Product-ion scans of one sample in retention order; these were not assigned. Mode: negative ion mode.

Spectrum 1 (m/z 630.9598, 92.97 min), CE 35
peak_list <- data.frame(mz = c(218.7834, 280.9901, 331.0407, 381.3054, 431.0236, 513.2363, 570.4810, 584.1629, 585.1331, 595.5705, 597.1014, 610.7374, 612.3766, 613.1889),
  intensity = c(30, 31, 37, 21, 64, 24, 50, 30, 64, 22, 20, 52, 55, 100))

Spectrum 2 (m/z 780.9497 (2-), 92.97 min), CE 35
peak_list <- data.frame(mz = c(281.1517, 368.8513, 433.4421, 581.2564, 690.4503, 708.8076, 735.3182, 736.6488, 737.3384, 744.8408, 749.5422, 762.4452, 763.2658, 764.0094),
  intensity = c(23, 11, 14, 9, 10, 11, 14, 11, 22, 11, 9, 100, 32, 12))

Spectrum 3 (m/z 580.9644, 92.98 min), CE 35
peak_list <- data.frame(mz = c(281.0317, 312.2618, 330.8337, 380.9421, 423.3778, 433.9161, 518.5144, 521.4565, 535.0374, 536.0544, 537.1936, 548.7969, 562.4720, 563.4737),
  intensity = c(24, 13, 22, 37, 21, 10, 20, 33, 26, 36, 27, 12, 48, 100))

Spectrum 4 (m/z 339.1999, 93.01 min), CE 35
peak_list <- data.frame(mz = c(170.0066, 183.0059, 183.9595, 197.9752, 295.3052, 321.3815),
  intensity = c(5, 100, 8, 13, 12, 18))

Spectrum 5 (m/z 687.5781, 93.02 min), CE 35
peak_list <- data.frame(mz = c(641.5807, 668.5892, 669.4612),
  intensity = c(100, 7, 12))

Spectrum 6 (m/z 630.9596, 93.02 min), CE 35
peak_list <- data.frame(mz = c(280.9957, 305.1262, 325.2986, 331.1539, 381.0928, 471.5412, 488.3582, 526.9525, 584.4124, 585.1900, 586.5698, 589.3647, 612.3829, 613.3962),
  intensity = c(100, 18, 19, 45, 71, 21, 18, 23, 33, 26, 23, 17, 68, 56))

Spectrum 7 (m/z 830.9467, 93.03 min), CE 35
peak_list <- data.frame(mz = c(281.0886, 331.1944, 391.3725, 500.1355, 519.1008, 553.0978, 577.4518, 581.1617, 642.2924, 743.0799, 770.8599, 786.8112, 791.0423, 811.2639),
  intensity = c(46, 44, 100, 57, 29, 44, 57, 68, 32, 31, 95, 32, 29, 31))

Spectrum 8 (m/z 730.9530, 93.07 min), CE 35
peak_list <- data.frame(mz = c(281.0229, 331.0255, 381.1548, 430.8686, 477.1101, 530.9186, 581.2822, 645.5857, 662.6793, 684.3484, 687.8377, 711.0855, 712.3371, 715.2575),
  intensity = c(100, 82, 50, 38, 36, 32, 25, 26, 38, 60, 41, 41, 62, 37))

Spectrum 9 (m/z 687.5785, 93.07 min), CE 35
peak_list <- data.frame(mz = c(559.6302, 641.6243, 669.4236),
  intensity = c(4, 100, 5))

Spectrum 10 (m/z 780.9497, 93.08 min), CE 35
peak_list <- data.frame(mz = c(281.1470, 331.1259, 436.3405, 542.6816, 707.2048, 712.1113, 734.3908, 736.7418, 737.9531, 741.0678, 742.4189, 743.7853, 761.0946, 762.6780),
  intensity = c(19, 26, 20, 22, 42, 28, 42, 21, 20, 17, 21, 22, 50, 100))

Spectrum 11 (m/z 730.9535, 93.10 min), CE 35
peak_list <- data.frame(mz = c(281.1155, 318.9940, 330.9174, 381.0391, 431.0724, 526.3971, 531.0085, 651.6808, 663.1923, 672.2121, 684.4770, 712.6794, 713.8494, 728.5671),
  intensity = c(70, 35, 87, 28, 54, 32, 43, 35, 25, 28, 55, 100, 25, 37))

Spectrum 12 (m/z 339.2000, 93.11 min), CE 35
peak_list <- data.frame(mz = c(170.0343, 183.0384, 184.1077, 198.0788, 239.1722, 275.2544, 295.2437, 321.2551),
  intensity = c(5, 100, 11, 11, 5, 8, 15, 22))

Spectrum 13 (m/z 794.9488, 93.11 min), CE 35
peak_list <- data.frame(mz = c(464.1595, 730.9695, 748.4998),
  intensity = c(5, 63, 100))

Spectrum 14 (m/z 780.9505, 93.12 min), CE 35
peak_list <- data.frame(mz = c(281.1140, 429.1679, 494.9811, 531.1707, 565.3974, 677.0367, 689.5618, 722.1437, 734.5742, 735.3228, 736.5789, 744.0947, 762.0206, 762.6535),
  intensity = c(21, 15, 48, 17, 16, 18, 23, 31, 36, 22, 31, 24, 16, 100))

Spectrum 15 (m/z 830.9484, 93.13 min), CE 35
peak_list <- data.frame(mz = c(369.4063, 429.0811, 431.0881, 553.2637, 758.7499, 770.3052, 784.5316, 787.9531, 792.4941, 793.8316, 794.5255, 795.6024, 809.3677, 813.2054),
  intensity = c(33, 27, 34, 34, 43, 67, 72, 43, 100, 41, 59, 31, 38, 94))

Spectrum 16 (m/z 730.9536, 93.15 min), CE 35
peak_list <- data.frame(mz = c(281.0028, 331.0966, 381.0720, 399.8098, 430.9736, 479.2250, 530.9883, 558.1260, 684.4176, 685.6107, 686.8683, 707.9757, 712.3801, 713.6408),
  intensity = c(45, 68, 100, 63, 41, 52, 54, 49, 53, 50, 40, 37, 57, 89))

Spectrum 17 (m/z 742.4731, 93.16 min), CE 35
peak_list <- data.frame(mz = c(277.3113, 278.3247, 412.2090, 505.3630, 506.4058, 696.3408, 697.4780, 698.6186, 724.5181),
  intensity = c(10, 6, 11, 100, 43, 5, 12, 12, 5))

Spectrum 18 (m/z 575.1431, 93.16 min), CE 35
peak_list <- data.frame(mz = c(501.1487, 519.3007, 520.4633, 529.3560, 530.4781, 531.1913),
  intensity = c(18, 6, 5, 4, 8, 100))

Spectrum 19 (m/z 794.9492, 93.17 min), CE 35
peak_list <- data.frame(mz = c(464.2035, 731.0439, 748.4689, 774.8034),
  intensity = c(4, 96, 100, 4))

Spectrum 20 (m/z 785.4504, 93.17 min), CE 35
peak_list <- data.frame(mz = c(439.2249, 454.1337, 455.1885, 490.8204, 655.6902, 683.7967, 689.4762, 701.8754, 716.9308, 737.8877, 749.4864, 758.8179, 766.9074, 767.5198),
  intensity = c(9, 81, 100, 14, 13, 9, 8, 9, 9, 14, 34, 34, 9, 12))

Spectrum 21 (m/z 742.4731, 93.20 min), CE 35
peak_list <- data.frame(mz = c(253.1889, 277.2594, 278.2548, 412.3647, 505.2852, 506.3673),
  intensity = c(5, 8, 5, 22, 100, 37))

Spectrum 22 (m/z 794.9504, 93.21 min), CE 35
peak_list <- data.frame(mz = c(730.9518, 748.4131, 776.4652),
  intensity = c(100, 17, 6))

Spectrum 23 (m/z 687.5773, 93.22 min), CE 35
peak_list <- data.frame(mz = c(344.2498, 359.0726, 413.4056, 442.9689, 497.5400, 592.4315, 642.5865, 643.2809, 644.1074, 652.2591, 669.9654, 670.7155, 671.6646),
  intensity = c(5, 4, 5, 4, 7, 4, 100, 4, 5, 8, 18, 9, 7))

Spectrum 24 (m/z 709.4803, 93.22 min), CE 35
peak_list <- data.frame(mz = c(279.2803, 280.3150, 447.7576, 448.4869, 449.4279, 519.5433, 533.5466, 646.8090, 657.2396, 675.2654, 677.4136, 691.2161, 692.4446, 693.4471),
  intensity = c(81, 100, 14, 30, 10, 8, 8, 13, 14, 10, 16, 10, 10, 25))

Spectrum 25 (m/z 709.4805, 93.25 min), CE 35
peak_list <- data.frame(mz = c(279.2049, 280.3238, 447.2779, 448.2792, 691.8460),
  intensity = c(100, 41, 12, 6, 4))

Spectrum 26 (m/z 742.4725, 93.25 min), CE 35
peak_list <- data.frame(mz = c(277.2010, 412.3360, 505.2581, 506.3658, 724.4559),
  intensity = c(11, 15, 100, 37, 5))

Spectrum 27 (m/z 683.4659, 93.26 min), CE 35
peak_list <- data.frame(mz = c(253.2779, 255.2891, 277.2848, 279.1894, 421.2311, 423.4106, 455.2681, 623.6769, 642.8654, 647.8043, 665.1307),
  intensity = c(9, 54, 100, 21, 6, 17, 4, 6, 5, 10, 10))

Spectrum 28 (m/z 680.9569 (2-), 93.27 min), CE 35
peak_list <- data.frame(mz = c(251.3055, 254.9769, 279.7146, 381.0909, 418.9717, 431.1369, 592.2738, 618.5911, 634.3726, 636.4632, 637.5799, 645.2574, 662.3802, 663.3952),
  intensity = c(57, 41, 33, 92, 35, 45, 42, 31, 66, 93, 61, 61, 100, 46))

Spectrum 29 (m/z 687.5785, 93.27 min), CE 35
peak_list <- data.frame(mz = c(536.9531, 560.4957, 580.9188, 609.1618, 641.7795, 642.6946, 651.4929, 669.2471, 669.9614),
  intensity = c(4, 4, 7, 4, 12, 100, 4, 9, 6))

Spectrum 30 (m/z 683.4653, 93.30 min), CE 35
peak_list <- data.frame(mz = c(237.1048, 253.2101, 277.2372, 279.2668, 423.3298, 445.3509, 539.2997, 615.3757, 637.4711, 664.6181, 665.5639),
  intensity = c(5, 7, 100, 37, 19, 5, 4, 6, 8, 7, 18))

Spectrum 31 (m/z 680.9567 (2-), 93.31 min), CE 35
peak_list <- data.frame(mz = c(279.5338, 281.1102, 369.0317, 380.9506, 481.1898, 539.8705, 603.4288, 634.4496, 636.5693, 637.6252, 644.6664, 661.0063, 662.5925, 663.5999),
  intensity = c(33, 19, 21, 16, 28, 15, 23, 79, 19, 29, 21, 26, 100, 38))

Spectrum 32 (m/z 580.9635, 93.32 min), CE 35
peak_list <- data.frame(mz = c(269.2567, 281.1510, 331.1228, 381.1390, 487.4346, 512.7922, 516.3708, 519.3945, 520.3196, 535.4797, 536.5787, 537.4207, 562.5313, 563.5576),
  intensity = c(18, 57, 34, 30, 22, 20, 19, 20, 34, 61, 29, 58, 85, 100))

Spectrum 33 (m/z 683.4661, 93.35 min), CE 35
peak_list <- data.frame(mz = c(253.1732, 255.2506, 277.3247, 279.2121, 423.4318, 479.3171, 579.4503, 609.3326, 637.2988, 646.8405, 649.5711, 663.1103, 664.8267, 665.4995),
  intensity = c(8, 62, 100, 22, 19, 8, 7, 5, 18, 7, 7, 10, 14, 11))

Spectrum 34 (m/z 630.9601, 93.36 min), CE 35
peak_list <- data.frame(mz = c(218.9672, 281.0319, 331.1523, 369.0670, 381.1630, 399.3911, 426.9348, 428.7301, 430.9254, 517.5540, 585.3118, 590.8439, 612.5078, 613.4976),
  intensity = c(44, 95, 74, 34, 72, 45, 30, 29, 50, 32, 59, 32, 100, 84))

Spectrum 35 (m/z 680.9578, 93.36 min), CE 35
peak_list <- data.frame(mz = c(218.9483, 331.0200, 419.2523, 431.2341, 480.9133, 609.5336, 620.0598, 622.1896, 634.8719, 636.5589, 642.4257, 660.8824, 662.3403, 663.3882),
  intensity = c(48, 63, 68, 100, 42, 45, 75, 67, 42, 42, 50, 48, 91, 86))

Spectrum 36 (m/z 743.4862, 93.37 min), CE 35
peak_list <- data.frame(mz = c(279.2991, 414.3582, 489.4106, 507.2811, 508.3090, 509.3730, 681.0408, 727.6222),
  intensity = c(8, 4, 4, 36, 44, 47, 100, 9))

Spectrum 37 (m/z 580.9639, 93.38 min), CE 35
peak_list <- data.frame(mz = c(269.0873, 281.1421, 327.2946, 353.2012, 518.5386, 519.6754, 520.5490, 523.4113, 536.7978, 537.6434, 560.9893, 562.7151, 563.4037, 564.6559),
  intensity = c(18, 26, 20, 19, 30, 30, 23, 18, 36, 20, 37, 70, 100, 20))

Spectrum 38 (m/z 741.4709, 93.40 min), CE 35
peak_list <- data.frame(mz = c(277.2860, 505.2288),
  intensity = c(13, 100))

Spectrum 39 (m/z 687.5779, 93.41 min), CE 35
peak_list <- data.frame(mz = c(582.9351, 641.6376, 643.6676, 669.4651, 671.6436),
  intensity = c(5, 100, 5, 4, 4))

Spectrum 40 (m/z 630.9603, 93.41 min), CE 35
peak_list <- data.frame(mz = c(281.1433, 299.9357, 330.9800, 359.3494, 381.0822, 431.1891, 551.1339, 557.5024, 564.8218, 584.2265, 589.2938, 594.7810, 610.9987, 612.6164),
  intensity = c(32, 31, 84, 36, 71, 83, 31, 30, 29, 100, 41, 42, 41, 98))

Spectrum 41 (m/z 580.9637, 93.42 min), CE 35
peak_list <- data.frame(mz = c(280.9977, 353.1678, 381.0007, 505.3617, 518.3791, 519.7280, 520.7443, 521.7006, 522.5532, 536.3786, 537.5721, 545.5524, 562.3819, 563.4898),
  intensity = c(28, 31, 33, 24, 22, 19, 19, 55, 22, 99, 32, 25, 69, 100))

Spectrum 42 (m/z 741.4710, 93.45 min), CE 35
peak_list <- data.frame(mz = c(277.3231, 505.2407),
  intensity = c(9, 100))

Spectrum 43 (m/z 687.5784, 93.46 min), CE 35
peak_list <- data.frame(mz = c(640.9409, 641.6142, 666.9159, 669.3517, 671.4346),
  intensity = c(10, 100, 4, 9, 7))

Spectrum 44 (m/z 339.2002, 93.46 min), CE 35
peak_list <- data.frame(mz = c(170.0706, 182.9709, 184.0152, 197.0331, 198.0685, 275.3305, 276.9021, 295.3272, 321.2806),
  intensity = c(6, 100, 11, 5, 13, 6, 4, 13, 27))

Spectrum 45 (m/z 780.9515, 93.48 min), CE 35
peak_list <- data.frame(mz = c(269.1257, 331.2481, 381.0453, 431.0366, 530.8690, 581.0959, 602.2409, 634.2552, 646.7263, 717.3246, 720.5711, 734.1714, 736.3698, 762.6765),
  intensity = c(9, 9, 7, 8, 22, 14, 7, 7, 8, 13, 6, 9, 23, 100))

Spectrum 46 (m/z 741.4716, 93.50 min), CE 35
peak_list <- data.frame(mz = c(277.2307, 279.2701, 505.2700),
  intensity = c(9, 4, 100))

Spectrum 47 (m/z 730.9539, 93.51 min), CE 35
peak_list <- data.frame(mz = c(280.7696, 331.1469, 380.9865, 430.7998, 448.4368, 478.7512, 480.9600, 495.4276, 556.5157, 663.3192, 687.4499, 707.1876, 712.4323, 713.1649),
  intensity = c(27, 31, 42, 19, 23, 20, 29, 21, 25, 22, 27, 19, 100, 72))

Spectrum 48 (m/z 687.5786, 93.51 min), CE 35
peak_list <- data.frame(mz = c(641.0484, 641.7414, 643.0530, 669.4378, 670.8535),
  intensity = c(6, 100, 5, 6, 6))

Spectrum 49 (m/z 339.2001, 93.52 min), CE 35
peak_list <- data.frame(mz = c(170.0006, 182.9280, 183.9844, 198.0303, 275.3032, 277.3416, 295.1783, 321.2392),
  intensity = c(5, 100, 7, 14, 7, 5, 18, 34))

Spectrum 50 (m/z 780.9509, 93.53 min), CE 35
peak_list <- data.frame(mz = c(280.9659, 430.9688, 581.1927, 631.1665, 635.2972, 637.2039, 685.4526, 693.9832, 720.4421, 735.2518, 736.7149, 738.7429, 762.5889, 763.5865),
  intensity = c(10, 12, 9, 8, 8, 9, 7, 10, 12, 12, 10, 9, 100, 14))

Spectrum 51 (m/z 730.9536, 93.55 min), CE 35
peak_list <- data.frame(mz = c(281.2000, 381.1708, 419.0450, 480.7426, 495.3597, 531.0679, 554.3609, 665.0447, 686.5699, 709.9815, 712.7057, 713.5187, 715.0598, 716.6075),
  intensity = c(70, 49, 61, 22, 19, 34, 20, 24, 26, 21, 100, 76, 22, 23))

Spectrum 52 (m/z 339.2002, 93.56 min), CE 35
peak_list <- data.frame(mz = c(182.9782, 183.9485, 197.1578, 198.0316, 239.2234, 253.0553, 271.3344, 275.2449, 295.2330, 321.2783),
  intensity = c(100, 7, 8, 14, 6, 5, 7, 10, 12, 39))

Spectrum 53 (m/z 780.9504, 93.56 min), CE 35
peak_list <- data.frame(mz = c(269.1495, 281.0568, 331.0779, 430.9518, 468.6933, 519.0731, 578.6100, 621.6550, 720.9410, 722.2785, 734.5137, 738.1631, 762.0434, 762.7385),
  intensity = c(10, 20, 19, 8, 12, 10, 9, 9, 10, 9, 20, 9, 18, 100))

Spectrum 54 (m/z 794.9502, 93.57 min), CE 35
peak_list <- data.frame(mz = c(730.9771, 748.5495, 750.7475),
  intensity = c(100, 13, 4))

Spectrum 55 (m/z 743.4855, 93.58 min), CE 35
peak_list <- data.frame(mz = c(253.0211, 507.3746, 508.3197, 509.3533, 680.9568, 701.8201, 725.8414),
  intensity = c(5, 20, 50, 56, 100, 5, 5))

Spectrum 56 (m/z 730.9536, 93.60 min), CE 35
peak_list <- data.frame(mz = c(269.0624, 281.1049, 330.9606, 367.0717, 369.1402, 381.0318, 419.0119, 531.0164, 581.1861, 674.3944, 684.2350, 694.2325, 712.3737, 712.9971),
  intensity = c(38, 44, 87, 20, 24, 25, 19, 73, 31, 28, 42, 29, 33, 100))

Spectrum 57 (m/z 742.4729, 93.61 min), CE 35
peak_list <- data.frame(mz = c(277.3030, 412.3345, 505.2728, 506.3257, 724.5115),
  intensity = c(11, 19, 100, 36, 5))

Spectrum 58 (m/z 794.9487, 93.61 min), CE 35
peak_list <- data.frame(mz = c(730.9315, 748.4725, 776.4244),
  intensity = c(100, 16, 7))

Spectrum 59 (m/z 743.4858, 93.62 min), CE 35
peak_list <- data.frame(mz = c(255.2955, 279.2166, 280.3079, 281.2521, 414.3021, 415.1523, 507.2801, 508.4224, 509.2950, 681.0417, 702.1013, 725.1678, 728.8965),
  intensity = c(6, 12, 8, 5, 4, 5, 12, 70, 25, 100, 5, 9, 11))

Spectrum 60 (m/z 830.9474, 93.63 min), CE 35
peak_list <- data.frame(mz = c(268.9220, 280.9505, 297.1094, 500.1561, 553.2729, 571.4427, 681.0088, 687.6563, 769.5223, 770.6244, 784.6442, 786.9405, 811.0692, 813.7479),
  intensity = c(31, 47, 53, 53, 48, 66, 32, 30, 88, 93, 100, 91, 32, 37))

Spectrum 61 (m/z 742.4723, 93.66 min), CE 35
peak_list <- data.frame(mz = c(277.2534, 412.2794, 505.2611, 506.2666),
  intensity = c(12, 14, 100, 38))

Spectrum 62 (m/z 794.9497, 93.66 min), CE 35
peak_list <- data.frame(mz = c(731.0078, 748.4813, 776.6380),
  intensity = c(100, 17, 4))

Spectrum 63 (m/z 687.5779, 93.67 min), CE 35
peak_list <- data.frame(mz = c(314.1901, 355.1907, 602.1490, 606.2532, 614.2742, 628.6318, 642.5756, 643.5443, 644.2452, 670.3176, 671.3648),
  intensity = c(4, 6, 5, 5, 5, 7, 100, 7, 4, 30, 5))

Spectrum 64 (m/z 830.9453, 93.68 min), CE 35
peak_list <- data.frame(mz = c(331.2094, 355.2436, 381.1184, 469.0494, 481.0736, 531.1174, 553.4012, 631.0839, 671.3036, 680.8994, 732.3004, 770.4658, 811.1133, 812.4042),
  intensity = c(24, 22, 33, 20, 17, 18, 41, 27, 18, 24, 19, 100, 22, 34))

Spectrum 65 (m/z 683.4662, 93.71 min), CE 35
peak_list <- data.frame(mz = c(253.2938, 255.3141, 277.3254, 279.2749, 421.1649, 423.3404, 485.3503, 623.2133, 663.2231, 664.3208, 665.3210, 667.7348),
  intensity = c(5, 37, 100, 22, 5, 13, 7, 9, 5, 9, 16, 5))

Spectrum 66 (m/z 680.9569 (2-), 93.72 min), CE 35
peak_list <- data.frame(mz = c(218.8156, 251.3548, 279.2545, 280.9994, 331.1851, 427.2142, 600.6886, 619.1889, 635.1558, 642.2659, 644.1938, 662.1944, 663.0793, 663.7576),
  intensity = c(27, 15, 16, 26, 35, 20, 34, 19, 23, 28, 33, 72, 100, 25))

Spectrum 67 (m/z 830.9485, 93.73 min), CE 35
peak_list <- data.frame(mz = c(281.2429, 319.1814, 330.9849, 481.4265, 553.4568, 685.9643, 725.1707, 770.4650, 772.9402, 776.3882, 786.7880, 810.8106, 812.2731, 815.7092),
  intensity = c(21, 21, 21, 24, 100, 21, 27, 55, 29, 34, 25, 38, 29, 34))

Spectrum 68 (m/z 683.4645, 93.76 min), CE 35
peak_list <- data.frame(mz = c(255.2316, 269.1237, 277.3236, 279.2596, 353.1986, 421.3185, 423.3123, 617.1097, 636.8884, 664.3768, 665.5051),
  intensity = c(41, 4, 100, 32, 6, 4, 8, 4, 4, 11, 16))

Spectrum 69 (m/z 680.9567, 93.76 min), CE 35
peak_list <- data.frame(mz = c(281.0294, 330.9885, 431.2098, 480.9805, 521.0919, 554.4025, 580.8365, 600.7178, 621.8657, 636.5098, 644.3273, 660.6695, 662.7626, 663.7114),
  intensity = c(30, 43, 16, 34, 23, 17, 12, 13, 20, 12, 12, 15, 100, 20))

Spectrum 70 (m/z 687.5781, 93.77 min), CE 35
peak_list <- data.frame(mz = c(626.2491, 642.5587, 643.1630, 667.9680, 668.9995, 671.1564),
  intensity = c(9, 100, 10, 6, 5, 6))

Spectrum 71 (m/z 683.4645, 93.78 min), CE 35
peak_list <- data.frame(mz = c(277.1692, 278.2098, 280.2570, 423.1826, 542.3465, 578.9562, 624.5311, 626.1978, 637.7704, 640.6929, 642.0024, 665.5905, 666.8876, 669.4031),
  intensity = c(100, 71, 20, 10, 12, 14, 23, 12, 23, 25, 15, 38, 14, 15))

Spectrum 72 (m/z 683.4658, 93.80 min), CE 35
peak_list <- data.frame(mz = c(253.2029, 277.2899, 279.2563, 345.3934, 367.1591, 423.3656, 427.4024, 599.4932, 623.6664, 643.1212, 647.5585, 663.0982, 664.7944, 665.5196),
  intensity = c(18, 100, 26, 6, 15, 29, 6, 7, 8, 7, 9, 8, 6, 18))

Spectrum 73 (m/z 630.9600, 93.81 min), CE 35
peak_list <- data.frame(mz = c(281.0367, 330.9490, 381.1083, 431.0441, 477.4284, 481.2620, 536.6603, 584.0324, 586.2350, 604.7198, 611.1082, 612.4781, 613.3735, 614.1649),
  intensity = c(98, 69, 37, 71, 22, 25, 34, 52, 22, 29, 100, 69, 73, 31))

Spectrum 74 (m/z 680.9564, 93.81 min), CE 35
peak_list <- data.frame(mz = c(279.3473, 281.0626, 331.0134, 506.5193, 522.3134, 591.8730, 620.5508, 621.3982, 636.3585, 637.4089, 660.9306, 662.0089, 662.7607, 663.5721),
  intensity = c(64, 57, 48, 35, 54, 43, 55, 60, 49, 41, 40, 89, 100, 56))

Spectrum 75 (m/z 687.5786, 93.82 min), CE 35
peak_list <- data.frame(mz = c(433.0246, 541.9394, 623.7958, 629.5490, 642.0167, 642.6965, 652.3606, 668.1234, 670.0550, 673.0687),
  intensity = c(7, 4, 11, 5, 20, 100, 4, 7, 10, 11))

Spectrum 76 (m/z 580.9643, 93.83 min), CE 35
peak_list <- data.frame(mz = c(331.1688, 381.0468, 424.2422, 431.0159, 492.2236, 512.8701, 519.6316, 521.3723, 535.1859, 536.4481, 537.6208, 544.8799, 562.4283, 563.3723),
  intensity = c(17, 17, 17, 15, 17, 20, 38, 25, 16, 52, 35, 25, 100, 74))

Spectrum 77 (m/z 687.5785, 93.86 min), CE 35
peak_list <- data.frame(mz = c(641.6941, 643.5474, 669.3461),
  intensity = c(100, 6, 10))

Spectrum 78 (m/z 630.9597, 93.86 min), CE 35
peak_list <- data.frame(mz = c(281.0322, 319.1013, 330.8618, 400.3339, 431.1517, 481.1157, 542.9594, 562.8564, 569.7330, 573.1137, 587.6702, 595.7663, 612.4515, 613.5123),
  intensity = c(58, 23, 27, 24, 31, 28, 25, 21, 23, 30, 47, 38, 100, 40))

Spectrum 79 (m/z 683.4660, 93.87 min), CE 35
peak_list <- data.frame(mz = c(256.3150, 277.3141, 278.2385, 279.3322, 422.3718, 423.3146, 424.2874, 523.4734, 604.7970, 618.1168, 635.5421, 638.1307, 665.4363, 666.3909),
  intensity = c(21, 72, 100, 24, 25, 26, 24, 20, 17, 20, 17, 27, 20, 58))

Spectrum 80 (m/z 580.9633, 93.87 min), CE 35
peak_list <- data.frame(mz = c(280.9904, 331.1011, 339.3405, 380.9230, 411.3784, 479.4216, 512.6134, 519.5679, 534.3428, 535.3730, 536.5850, 537.5843, 562.5348, 563.5267),
  intensity = c(25, 26, 16, 21, 11, 13, 12, 15, 11, 12, 13, 27, 100, 47))

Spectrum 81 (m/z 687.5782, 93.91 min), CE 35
peak_list <- data.frame(mz = c(641.6276, 669.0744),
  intensity = c(100, 7))

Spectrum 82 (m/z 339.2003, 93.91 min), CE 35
peak_list <- data.frame(mz = c(169.9168, 182.9115, 183.9980, 198.0599, 271.2568, 275.3275, 277.3166, 295.2288, 321.2729),
  intensity = c(6, 100, 5, 10, 8, 7, 5, 17, 37))

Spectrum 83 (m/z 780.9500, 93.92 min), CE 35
peak_list <- data.frame(mz = c(297.1351, 381.1091, 494.2902, 536.5929, 606.4066, 649.3693, 713.0601, 717.4899, 718.5370, 726.3165, 734.7858, 741.0283, 749.3925, 762.7073),
  intensity = c(11, 23, 11, 10, 10, 10, 10, 13, 10, 17, 19, 10, 9, 100))

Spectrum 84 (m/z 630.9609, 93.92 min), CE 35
peak_list <- data.frame(mz = c(330.9939, 380.9468, 393.0547, 431.2067, 557.3968, 566.5788, 570.3843, 584.1128, 594.1068, 601.2881, 610.9926, 612.3304, 613.1232, 613.7559),
  intensity = c(54, 32, 30, 25, 22, 37, 27, 32, 41, 22, 78, 100, 66, 55))

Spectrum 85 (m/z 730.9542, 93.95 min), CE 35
peak_list <- data.frame(mz = c(269.1604, 280.9832, 282.1697, 331.0974, 369.0794, 430.2695, 431.2952, 618.5098, 643.9152, 668.9742, 687.2786, 697.4664, 710.3113, 712.8855),
  intensity = c(24, 76, 21, 94, 27, 26, 29, 18, 36, 30, 39, 27, 40, 100))

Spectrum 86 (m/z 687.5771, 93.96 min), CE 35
peak_list <- data.frame(mz = c(281.2175, 641.5898, 667.0072, 669.3034),
  intensity = c(6, 100, 4, 9))

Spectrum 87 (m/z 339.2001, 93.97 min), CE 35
peak_list <- data.frame(mz = c(170.0795, 183.0099, 184.0396, 198.0573, 275.2811, 277.2635, 295.2197, 321.2749, 323.2308),
  intensity = c(4, 100, 9, 8, 7, 8, 20, 42, 4))

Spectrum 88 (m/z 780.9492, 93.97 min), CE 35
peak_list <- data.frame(mz = c(268.8351, 281.0093, 468.9653, 581.1746, 614.9902, 649.2711, 678.4764, 707.3113, 713.2081, 736.4611, 741.0495, 742.3075, 762.5797, 763.4908),
  intensity = c(18, 25, 20, 44, 11, 17, 12, 15, 17, 15, 12, 18, 100, 18))

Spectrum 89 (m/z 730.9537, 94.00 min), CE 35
peak_list <- data.frame(mz = c(219.1313, 368.9886, 381.0272, 431.2120, 448.1226, 468.3177, 480.9288, 531.2222, 604.5118, 614.8380, 711.3010, 712.6279, 713.4669, 716.2551),
  intensity = c(20, 30, 95, 56, 23, 30, 47, 35, 28, 37, 47, 99, 100, 60))

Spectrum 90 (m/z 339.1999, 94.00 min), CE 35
peak_list <- data.frame(mz = c(183.0016, 184.0530, 197.9778, 271.3122, 275.2780, 295.3207, 321.3164, 323.3580),
  intensity = c(100, 10, 10, 4, 5, 17, 32, 4))

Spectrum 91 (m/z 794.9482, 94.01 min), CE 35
peak_list <- data.frame(mz = c(731.0399, 748.3811),
  intensity = c(100, 21))

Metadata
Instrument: LTQ-FT (Thermo Fisher Scientific)
Sample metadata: a blank or control run
Title: LC-MS analysis of parsley
Accession: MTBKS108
